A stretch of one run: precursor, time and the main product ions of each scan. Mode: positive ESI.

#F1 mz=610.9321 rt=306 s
ProductMz: 228.065,239.088,315.053,316.134,342.135,367.929,547.022,589.230,591.019,591.289,591.513,592.170,593.234,593.871,594.121,600.713,601.235,601.685
rel. int.: 0.38,0.23,0.26,0.24,0.29,0.24,0.27,0.49,0.25,0.25,0.30,0.57,0.43,0.31,0.26,1.00,0.72,0.27

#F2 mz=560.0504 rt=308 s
ProductMz: 361.222,426.160,458.011,471.158,480.072,482.004,497.121,498.081,499.127,515.028,515.977,525.139,525.976,540.331,541.223,542.002,543.222,543.971
rel. int.: 0.12,0.50,0.13,0.25,0.14,0.20,0.27,1.00,0.35,0.17,0.20,0.14,0.13,0.13,0.31,0.93,0.49,0.28

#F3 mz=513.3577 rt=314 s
ProductMz: 171.122,199.084,245.104,246.078,355.184,356.102,373.141,374.134,414.177,415.136,449.030,452.147,468.123,486.142,494.059,495.175,496.191,497.088
rel. int.: 0.09,0.05,1.00,0.14,0.07,0.05,0.51,0.11,0.40,0.07,0.03,0.03,0.05,0.15,0.10,0.13,0.11,0.04

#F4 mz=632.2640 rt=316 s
ProductMz: 365.084,375.956,376.981,377.955,380.867,502.724,568.879,584.962,613.136,614.037,615.136
rel. int.: 0.05,1.00,0.17,0.43,0.05,0.04,0.03,0.03,0.04,0.04,0.04

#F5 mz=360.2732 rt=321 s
ProductMz: 111.083,257.032,281.048,307.127,316.128,317.109,325.075,326.093,341.117,342.180,343.036,343.998
rel. int.: 0.08,0.07,0.04,0.04,1.00,0.17,0.67,0.13,0.03,0.06,0.18,0.04

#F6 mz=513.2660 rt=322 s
ProductMz: 245.065,315.134,344.204,373.100,408.061,414.154,440.113,449.181,450.009,451.253,469.145,470.128,471.035,494.149,495.102,495.856,496.157,497.186
rel. int.: 0.56,1.00,0.36,0.39,0.25,0.27,0.15,0.24,0.18,0.17,0.19,0.17,0.23,0.59,0.45,0.15,0.55,0.39

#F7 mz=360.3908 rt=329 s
ProductMz: 225.067,248.041,257.074,261.991,271.111,300.900,301.165,307.228,316.149,317.079,319.210,325.023,325.265,326.031,333.084,341.117,342.167,343.152
rel. int.: 0.12,0.09,0.07,0.08,0.08,0.10,0.12,0.13,1.00,0.24,0.19,0.20,0.08,0.10,0.09,0.26,0.17,0.16

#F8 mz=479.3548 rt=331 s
ProductMz: 289.103,293.185,333.044,351.078,365.100,424.240,426.216,434.166,435.141,437.148,442.160,444.195,445.131,446.086,460.218,461.138,462.141,463.173
rel. int.: 0.33,0.18,0.33,0.18,0.16,0.20,0.17,0.32,0.52,0.33,0.47,0.31,0.16,0.26,1.00,0.70,0.62,0.34

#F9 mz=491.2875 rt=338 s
ProductMz: 258.999,277.049,317.080,318.102,335.004,345.075,349.055,363.073,405.094,406.082,421.076,435.084,445.113,446.142,447.138,463.097,464.084,473.108
rel. int.: 0.07,0.08,0.42,0.07,0.08,0.21,0.12,0.29,0.57,0.09,0.15,0.07,0.15,0.07,0.06,1.00,0.20,0.13

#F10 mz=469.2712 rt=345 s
ProductMz: 237.111,323.043,365.112,450.157,451.090,452.092
rel. int.: 0.09,0.05,0.08,0.20,1.00,0.23

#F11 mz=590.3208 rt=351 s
ProductMz: 466.008,480.050,488.000,499.116,510.026,511.008,527.087,528.032,529.003,530.140,547.037,554.051,555.036,556.073,572.009,572.696,572.993,573.987
rel. int.: 0.05,0.05,0.05,0.03,0.39,0.12,0.04,0.49,0.15,0.05,0.08,0.30,0.13,0.03,1.00,0.04,0.39,0.08

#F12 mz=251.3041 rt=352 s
ProductMz: 207.096,208.122,221.078,222.106,233.044,234.073
rel. int.: 0.20,0.03,0.94,0.09,1.00,0.05

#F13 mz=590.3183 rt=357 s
ProductMz: 488.099,510.065,511.092,512.056,528.073,529.033,530.020,554.037,555.015,571.115,572.044,573.042,574.015
rel. int.: 0.05,0.39,0.11,0.05,0.45,0.11,0.04,0.31,0.10,0.03,1.00,0.30,0.07

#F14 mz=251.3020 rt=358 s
ProductMz: 207.135,221.074,222.025,233.018,234.010
rel. int.: 0.23,0.87,0.07,1.00,0.10

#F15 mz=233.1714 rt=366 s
ProductMz: 147.129,159.085,161.068,163.030,173.048,175.068,177.093,178.103,187.163,189.047,190.046,191.053,203.046,205.069,206.063,215.084,218.026,219.052
rel. int.: 0.16,0.03,0.17,0.05,0.04,0.08,0.49,0.04,0.07,0.04,0.07,0.41,0.10,0.74,0.06,0.08,1.00,0.09

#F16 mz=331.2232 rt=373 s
ProductMz: 214.091,227.024,243.017,258.061,270.111,271.107,272.130,299.077,300.148,312.207,314.121
rel. int.: 0.11,0.03,0.12,0.03,0.40,0.11,0.04,1.00,0.16,0.03,0.10

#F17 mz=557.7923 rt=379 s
ProductMz: 444.123,478.093,481.080,482.085,494.116,496.066,497.039,510.070,511.027,512.077,513.044,514.021,522.046,528.024,538.061,539.070,540.019,541.051
rel. int.: 0.21,0.14,0.51,0.12,0.14,0.62,0.17,0.31,0.11,0.10,0.22,0.11,0.26,0.20,0.21,0.24,1.00,0.37

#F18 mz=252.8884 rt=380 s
ProductMz: 173.093,191.095,192.092,205.031,207.127,217.045,218.099,223.109,233.069,235.045,236.086
rel. int.: 0.07,1.00,0.09,0.08,0.11,0.87,0.08,0.10,0.17,0.49,0.05

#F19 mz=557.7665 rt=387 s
ProductMz: 266.155,444.145,486.073,494.043,496.136,497.145,510.038,511.152,512.105,513.071,514.046,515.094,522.114,538.120,539.181,540.080,541.165,556.129
rel. int.: 0.22,0.28,0.20,0.24,0.41,0.25,0.23,0.22,0.45,0.33,0.21,0.28,0.51,0.70,0.70,1.00,0.49,0.28

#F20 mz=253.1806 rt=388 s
ProductMz: 111.056,155.147,175.068,179.104,189.018,191.046,205.035,207.100,208.079,209.142,217.102,223.086,224.100,233.162,234.095,235.065,235.236,236.003
rel. int.: 0.05,0.06,0.08,0.07,0.06,1.00,0.11,0.23,0.06,0.07,0.88,0.47,0.54,0.12,0.28,0.51,0.06,0.09

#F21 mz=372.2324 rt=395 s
ProductMz: 139.003,199.116,222.991,241.099,259.115,265.131,311.880,314.134,323.132,327.027,329.109,341.151,342.129,347.659,353.249,354.180,355.117,356.153
rel. int.: 0.05,0.05,0.06,0.05,0.05,0.05,0.05,0.06,0.05,0.05,0.05,1.00,0.07,0.05,0.19,0.13,0.19,0.08

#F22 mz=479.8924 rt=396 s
ProductMz: 229.201,377.238,408.207,411.213,417.161,424.225,426.210,434.143,436.148,442.226,443.232,444.205,445.179,449.187,460.192,461.186,462.181,463.214
rel. int.: 0.07,0.09,0.06,0.13,0.06,0.20,0.19,0.15,0.06,0.43,0.13,0.21,0.09,0.07,1.00,0.38,0.45,0.14

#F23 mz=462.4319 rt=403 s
ProductMz: 214.100,231.149,232.163,370.200,371.154,372.191,398.153,400.231,408.257,409.259,410.235,425.226,426.230,427.194,428.247,443.256,444.184,445.190
rel. int.: 0.33,0.34,0.33,0.67,0.22,0.12,0.11,0.12,0.39,0.57,0.34,0.11,0.57,1.00,0.46,0.30,0.89,0.33

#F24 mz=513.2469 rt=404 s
ProductMz: 317.121,329.158,387.185,388.197,403.175,443.148,455.172,493.134,494.035,494.271,495.276,496.260,511.157
rel. int.: 0.20,0.07,1.00,0.16,0.04,0.10,0.06,0.04,0.05,0.05,0.11,0.10,0.04

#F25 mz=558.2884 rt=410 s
ProductMz: 452.053,470.067,471.058,496.066,497.102,514.051,515.060,515.889,516.155,516.827,517.175,517.604,517.831,518.801,520.981,522.675,534.445,535.801
rel. int.: 0.16,1.00,0.30,0.93,0.28,0.21,0.97,0.23,0.28,0.18,0.23,0.15,0.19,0.15,0.21,0.15,0.15,0.19

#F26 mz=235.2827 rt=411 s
ProductMz: 146.084,159.108,160.045,161.147,163.209,164.848,173.091,175.098,176.111,189.055,191.150,192.967,193.140,207.078,216.115,217.052,219.998,221.036
rel. int.: 0.06,0.25,0.26,0.06,0.11,0.19,0.19,0.07,0.15,0.20,0.72,0.20,0.21,1.00,0.06,0.66,0.37,0.11

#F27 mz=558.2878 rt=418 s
ProductMz: 265.092,315.154,470.061,483.156,496.094,497.219,499.102,513.149,513.997,514.919,522.919,523.204,538.245,539.163,540.173,541.140,542.141,556.233
rel. int.: 0.18,0.17,0.37,0.20,0.46,0.17,0.17,0.31,0.19,0.19,0.26,0.24,0.23,0.46,0.60,1.00,0.22,0.16

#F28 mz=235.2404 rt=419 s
ProductMz: 151.084,163.073,165.043,175.093,176.079,178.062,185.241,188.105,189.083,190.199,191.125,192.053,193.094,207.032,215.105,216.073,217.209,220.060
rel. int.: 0.15,0.67,0.13,0.16,0.16,0.23,0.20,0.80,0.48,0.15,0.19,0.13,0.29,1.00,0.31,0.18,0.50,0.65

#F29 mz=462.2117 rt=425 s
ProductMz: 214.113,231.170,232.181,359.192,370.190,371.207,382.176,390.275,408.222,409.252,410.242,426.245,427.208,428.218,442.206,443.270,444.182,445.237
rel. int.: 0.29,0.32,0.29,0.20,0.46,0.21,0.14,0.09,0.46,0.29,0.18,0.77,1.00,0.23,0.24,0.13,0.70,0.32

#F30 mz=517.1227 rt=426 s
ProductMz: 372.136,373.209,391.209,401.219,415.232,419.229,437.260,446.169,447.126,455.210,456.228,480.180,481.183,482.276,497.204,498.207,499.206,500.250
rel. int.: 0.13,0.18,0.12,0.16,0.11,0.18,0.18,0.11,0.12,0.40,0.13,0.11,0.16,0.16,0.23,0.75,1.00,0.67

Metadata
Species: Fungi
Instrument: amaZon X
Study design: Crude extracts of many fungal strains isolated from plant root endosphere were profiled by UPLC-ESI-MS/MS for chemotaxonomy. Each run is a different strain in pure culture.
Preparation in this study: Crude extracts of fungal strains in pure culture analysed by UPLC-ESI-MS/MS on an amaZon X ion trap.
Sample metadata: material: crude extract of pure fungal culture; setting: root endosphere isolate; method: UPLC-ESI-MS/MS, amaZon X
Study: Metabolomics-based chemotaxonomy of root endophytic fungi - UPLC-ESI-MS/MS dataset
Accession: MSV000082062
